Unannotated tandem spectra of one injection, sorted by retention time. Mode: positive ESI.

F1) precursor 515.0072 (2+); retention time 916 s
strong (>30%): 104.9923 186.9953
weak (<5%): 268.9980

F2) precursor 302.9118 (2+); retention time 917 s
strong (>30%): 80.9479 104.9924

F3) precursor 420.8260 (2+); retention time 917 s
strong (>30%): 80.9479 82.9449 104.9923
medium (5-30%): 186.9955 339.1120
weak (<5%): 106.9966

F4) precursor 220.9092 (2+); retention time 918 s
strong (>30%): 80.9479
medium (5-30%): 91.6211 104.9923

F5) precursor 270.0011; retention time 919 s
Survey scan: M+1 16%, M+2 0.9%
strong (>30%): 104.9923 105.9957

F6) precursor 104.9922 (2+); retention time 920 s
strong (>30%): 91.6224
medium (5-30%): 53.6493 54.3017 55.0568 66.6527 68.7112 71.0312 74.9431 78.7095 104.9923 113.9244 120.1351

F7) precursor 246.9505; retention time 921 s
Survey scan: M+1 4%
strong (>30%): 82.9449 104.9923

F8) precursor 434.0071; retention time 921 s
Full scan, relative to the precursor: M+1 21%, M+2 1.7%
strong (>30%): 104.9923
medium (5-30%): 105.9957 186.9954 187.9988

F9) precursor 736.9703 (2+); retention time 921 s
strong (>30%): 104.9923 186.9953 244.9537 268.9980
medium (5-30%): 80.9478
weak (<5%): 162.9509

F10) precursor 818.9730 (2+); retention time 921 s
strong (>30%): 186.9953 244.9537 268.9980

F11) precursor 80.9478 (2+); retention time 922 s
strong (>30%): 80.9479
weak (<5%): 50.3365 52.1016 57.9925 64.6515 95.1907

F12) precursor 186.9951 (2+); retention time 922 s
strong (>30%): 104.9923

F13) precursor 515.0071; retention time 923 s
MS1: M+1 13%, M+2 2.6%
strong (>30%): 104.9923 186.9953

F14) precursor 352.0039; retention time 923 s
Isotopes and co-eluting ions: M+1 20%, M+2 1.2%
strong (>30%): 104.9924 105.9957
medium (5-30%): 186.9955 187.9988

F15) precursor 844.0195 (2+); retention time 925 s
strong (>30%): 104.9923 186.9953 268.9980
medium (5-30%): 187.9987 270.0013
weak (<5%): 105.9956

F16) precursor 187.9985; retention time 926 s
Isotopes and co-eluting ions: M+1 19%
strong (>30%): 104.9924 105.9957
medium (5-30%): 165.0086

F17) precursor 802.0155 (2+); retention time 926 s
strong (>30%): 186.9954 268.9981
medium (5-30%): 433.0043

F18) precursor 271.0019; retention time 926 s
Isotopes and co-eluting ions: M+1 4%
strong (>30%): 104.9923 106.9965
medium (5-30%): 105.9957

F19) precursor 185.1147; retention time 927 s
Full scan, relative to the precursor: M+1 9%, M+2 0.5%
strong (>30%): 185.1149
weak (<5%): 59.9003 76.0255 78.9129 141.9261

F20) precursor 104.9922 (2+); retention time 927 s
strong (>30%): 91.6232
medium (5-30%): 51.6114 55.4332 57.6171 59.4672 61.4795 74.1822 76.0487 91.6202 95.0122 101.2679 106.6671

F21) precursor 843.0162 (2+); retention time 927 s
strong (>30%): 186.9953 268.9980

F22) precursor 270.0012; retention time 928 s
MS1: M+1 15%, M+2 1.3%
strong (>30%): 104.9923 105.9957

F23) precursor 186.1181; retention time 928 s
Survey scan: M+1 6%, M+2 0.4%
strong (>30%): 186.1182
weak (<5%): 105.0961 106.0450 133.9890 134.1760

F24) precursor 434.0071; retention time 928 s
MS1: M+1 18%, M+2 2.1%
strong (>30%): 104.9923
medium (5-30%): 105.9957 186.9954 187.9988

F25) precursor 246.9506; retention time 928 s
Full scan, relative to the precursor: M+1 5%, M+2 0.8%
strong (>30%): 82.9449 104.9924

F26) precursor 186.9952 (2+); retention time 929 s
strong (>30%): 104.9923

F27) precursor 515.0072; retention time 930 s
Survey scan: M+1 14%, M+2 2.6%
strong (>30%): 104.9923 186.9953
weak (<5%): 268.9981

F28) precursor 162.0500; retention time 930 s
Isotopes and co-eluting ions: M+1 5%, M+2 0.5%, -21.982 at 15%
strong (>30%): 162.0502

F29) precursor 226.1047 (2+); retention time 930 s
strong (>30%): 167.0315 185.1149
medium (5-30%): 91.6223 107.0103

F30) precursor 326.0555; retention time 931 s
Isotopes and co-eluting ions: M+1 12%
strong (>30%): 162.0501

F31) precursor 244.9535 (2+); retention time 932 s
strong (>30%): 80.9479 104.9924

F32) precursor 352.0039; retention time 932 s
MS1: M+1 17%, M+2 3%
strong (>30%): 104.9923 105.9957
medium (5-30%): 186.9954 187.9988

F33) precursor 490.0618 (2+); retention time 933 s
strong (>30%): 162.0501

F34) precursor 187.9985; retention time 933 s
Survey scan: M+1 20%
strong (>30%): 104.9923 105.9957

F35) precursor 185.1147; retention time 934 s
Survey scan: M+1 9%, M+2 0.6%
strong (>30%): 185.1149
weak (<5%): 81.3570 82.4935 114.9352

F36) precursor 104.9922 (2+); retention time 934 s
strong (>30%): 91.6228
medium (5-30%): 52.8213 55.9622 58.5524 58.8182 61.8190 68.7251 100.8672 109.8619 116.3501 116.5193 124.5544

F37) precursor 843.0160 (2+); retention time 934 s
strong (>30%): 104.9923 186.9953 268.9980

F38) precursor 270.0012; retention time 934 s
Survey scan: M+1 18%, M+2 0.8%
strong (>30%): 104.9923 105.9957

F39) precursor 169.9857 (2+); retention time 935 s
strong (>30%): 169.9859
weak (<5%): 111.0916

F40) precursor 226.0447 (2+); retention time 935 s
strong (>30%): 226.0450
medium (5-30%): 185.1149
weak (<5%): 51.0119 91.6217 118.9954 167.0316

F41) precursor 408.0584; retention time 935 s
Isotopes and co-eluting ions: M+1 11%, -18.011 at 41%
strong (>30%): 162.0501

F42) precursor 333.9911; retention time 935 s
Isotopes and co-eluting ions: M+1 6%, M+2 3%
strong (>30%): 169.9858

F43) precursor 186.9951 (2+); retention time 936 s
strong (>30%): 104.9923

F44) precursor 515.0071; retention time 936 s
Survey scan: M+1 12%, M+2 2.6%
strong (>30%): 104.9923 186.9954

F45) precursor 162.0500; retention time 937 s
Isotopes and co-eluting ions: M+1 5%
strong (>30%): 162.0502
weak (<5%): 91.6208 91.6240

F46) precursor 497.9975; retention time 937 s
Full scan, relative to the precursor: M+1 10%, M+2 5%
strong (>30%): 169.9858
medium (5-30%): 251.9886

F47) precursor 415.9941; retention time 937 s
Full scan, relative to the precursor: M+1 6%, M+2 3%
strong (>30%): 169.9858

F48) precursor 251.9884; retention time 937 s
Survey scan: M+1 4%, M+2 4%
strong (>30%): 169.9859

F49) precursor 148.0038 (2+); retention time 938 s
strong (>30%): 148.0040
medium (5-30%): 130.9775
weak (<5%): 52.4494 56.6485 58.1421 62.0817 76.8894 77.4335 93.7997 104.2997 109.0774 123.9762 133.0950 168.3352

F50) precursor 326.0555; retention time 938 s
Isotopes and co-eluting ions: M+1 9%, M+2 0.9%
strong (>30%): 162.0502

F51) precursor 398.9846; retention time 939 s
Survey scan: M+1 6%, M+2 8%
strong (>30%): 169.9859

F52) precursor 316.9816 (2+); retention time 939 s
strong (>30%): 169.9859

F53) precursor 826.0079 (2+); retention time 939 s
strong (>30%): 169.9858 251.9886
medium (5-30%): 104.9923 186.9953 333.9913
weak (<5%): 268.9980

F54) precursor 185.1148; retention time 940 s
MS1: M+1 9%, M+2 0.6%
strong (>30%): 185.1150
weak (<5%): 52.9776 58.7207 115.7883 149.9091 179.7767

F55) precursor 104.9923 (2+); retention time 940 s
strong (>30%): 60.0426 63.1693 69.4105 69.7011 72.0238 78.8103 80.9152 89.5158 91.6211 91.6235 91.9885 111.5174 113.0174 115.9106

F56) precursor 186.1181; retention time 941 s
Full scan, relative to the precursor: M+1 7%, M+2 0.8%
strong (>30%): 186.1183
weak (<5%): 91.6221 163.7644 180.9852

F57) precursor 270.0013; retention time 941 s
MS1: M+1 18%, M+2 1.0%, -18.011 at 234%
strong (>30%): 104.9924 105.9957

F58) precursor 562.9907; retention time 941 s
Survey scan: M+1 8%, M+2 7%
strong (>30%): 169.9858
medium (5-30%): 316.9819

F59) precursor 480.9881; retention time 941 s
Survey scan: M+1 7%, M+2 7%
strong (>30%): 169.9859
medium (5-30%): 316.9820

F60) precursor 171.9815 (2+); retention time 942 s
strong (>30%): 171.9818
weak (<5%): 53.6447 55.5986 59.1595 80.7533 82.5685 100.3514 103.4835 133.0062 142.4725 151.1696

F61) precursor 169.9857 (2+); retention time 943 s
strong (>30%): 169.9859
weak (<5%): 51.1644 53.9793 54.5649 60.1118 60.1794 60.5985 90.4266 91.6221 93.9961 132.4910 139.5145 155.9140 164.0104

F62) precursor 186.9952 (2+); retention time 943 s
strong (>30%): 104.9924

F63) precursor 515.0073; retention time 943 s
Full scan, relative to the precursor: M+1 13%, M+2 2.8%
strong (>30%): 104.9923 186.9954
weak (<5%): 268.9982

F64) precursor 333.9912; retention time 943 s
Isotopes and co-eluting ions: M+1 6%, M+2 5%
strong (>30%): 169.9859

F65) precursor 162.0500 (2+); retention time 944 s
strong (>30%): 162.0502
weak (<5%): 73.1751 81.7633 84.1851 103.5930 148.5847 154.7232

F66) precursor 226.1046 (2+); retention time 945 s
strong (>30%): 167.0315 185.1150
medium (5-30%): 91.6210 100.1121 107.0103

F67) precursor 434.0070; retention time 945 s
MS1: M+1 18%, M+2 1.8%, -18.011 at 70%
strong (>30%): 104.9923
medium (5-30%): 105.9957 186.9954 187.9988

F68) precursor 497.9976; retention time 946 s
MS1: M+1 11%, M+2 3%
strong (>30%): 169.9858
medium (5-30%): 251.9886

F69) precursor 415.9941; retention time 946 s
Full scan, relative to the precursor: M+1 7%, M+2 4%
strong (>30%): 169.9859

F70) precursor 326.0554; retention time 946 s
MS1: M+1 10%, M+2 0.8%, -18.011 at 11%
strong (>30%): 162.0501

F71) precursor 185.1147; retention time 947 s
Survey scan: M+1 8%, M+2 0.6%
strong (>30%): 185.1149
weak (<5%): 69.9090 119.9786 142.0862 151.0743

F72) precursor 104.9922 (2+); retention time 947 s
strong (>30%): 74.5417 82.4646 91.6208 91.6232 91.8496 99.8745 107.4157 121.9026 123.9839
medium (5-30%): 50.1950 51.8178 54.2302 54.2797 64.8262

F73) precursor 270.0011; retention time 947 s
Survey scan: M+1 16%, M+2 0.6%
strong (>30%): 104.9923 105.9957

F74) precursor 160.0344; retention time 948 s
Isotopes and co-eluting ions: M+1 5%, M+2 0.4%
strong (>30%): 160.0345
weak (<5%): 118.9675

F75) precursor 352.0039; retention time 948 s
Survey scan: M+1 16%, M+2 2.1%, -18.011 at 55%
strong (>30%): 104.9923 105.9957
medium (5-30%): 186.9954 187.9988

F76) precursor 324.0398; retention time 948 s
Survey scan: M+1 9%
strong (>30%): 160.0345

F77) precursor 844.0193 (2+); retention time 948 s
strong (>30%): 104.9922 186.9953 268.9979
medium (5-30%): 187.9986 270.0013
weak (<5%): 105.9956

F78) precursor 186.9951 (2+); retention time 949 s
strong (>30%): 104.9923

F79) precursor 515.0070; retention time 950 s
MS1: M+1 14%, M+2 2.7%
strong (>30%): 104.9923 186.9954
weak (<5%): 268.9981

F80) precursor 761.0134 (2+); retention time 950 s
strong (>30%): 104.9923 186.9953 268.9980

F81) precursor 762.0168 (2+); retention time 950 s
strong (>30%): 104.9923 186.9953 268.9980
medium (5-30%): 105.9956 187.9986 270.0014

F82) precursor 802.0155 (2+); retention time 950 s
strong (>30%): 186.9954 268.9981
medium (5-30%): 433.0043

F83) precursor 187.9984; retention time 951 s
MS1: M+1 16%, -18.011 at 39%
strong (>30%): 104.9924 105.9957

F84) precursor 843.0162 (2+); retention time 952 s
strong (>30%): 186.9954 268.9980

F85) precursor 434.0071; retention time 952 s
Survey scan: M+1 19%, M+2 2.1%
strong (>30%): 104.9924
medium (5-30%): 105.9957 186.9955 187.9988

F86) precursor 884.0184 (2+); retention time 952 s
strong (>30%): 186.9954 268.9980
medium (5-30%): 433.0043
weak (<5%): 351.0010

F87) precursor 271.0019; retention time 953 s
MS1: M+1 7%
strong (>30%): 104.9924 106.9966
medium (5-30%): 105.9957

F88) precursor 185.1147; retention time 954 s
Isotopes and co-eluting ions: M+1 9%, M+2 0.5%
strong (>30%): 185.1150
weak (<5%): 57.3661 61.8103 71.5294 81.1496 118.0216 133.5109 169.6359

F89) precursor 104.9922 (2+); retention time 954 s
strong (>30%): 91.6224
medium (5-30%): 50.1196 54.3142 56.1018 67.0552 78.6294 78.8846 80.1837 96.9605 111.4712 113.2717 114.8141 118.6812 121.2293

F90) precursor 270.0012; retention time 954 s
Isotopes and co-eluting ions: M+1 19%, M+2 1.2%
strong (>30%): 104.9924 105.9957

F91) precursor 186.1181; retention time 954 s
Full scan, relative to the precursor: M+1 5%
strong (>30%): 186.1182
medium (5-30%): 91.6235
weak (<5%): 87.5422 91.6204 103.3842 106.2652 110.8361 146.1282 146.8975

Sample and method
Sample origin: Mus musculus
Instrument: Thermo Exactive Plus Orbitrap
Method: HILIC, positive mode
Treatment: cystine starvation
Time: 9 h
Genotype: wild type
Material: bone marrow-derived macrophages
This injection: chromatography: HILIC; XBridge BEH Amide (150 x 2.1mm, 2.5um)
Dataset: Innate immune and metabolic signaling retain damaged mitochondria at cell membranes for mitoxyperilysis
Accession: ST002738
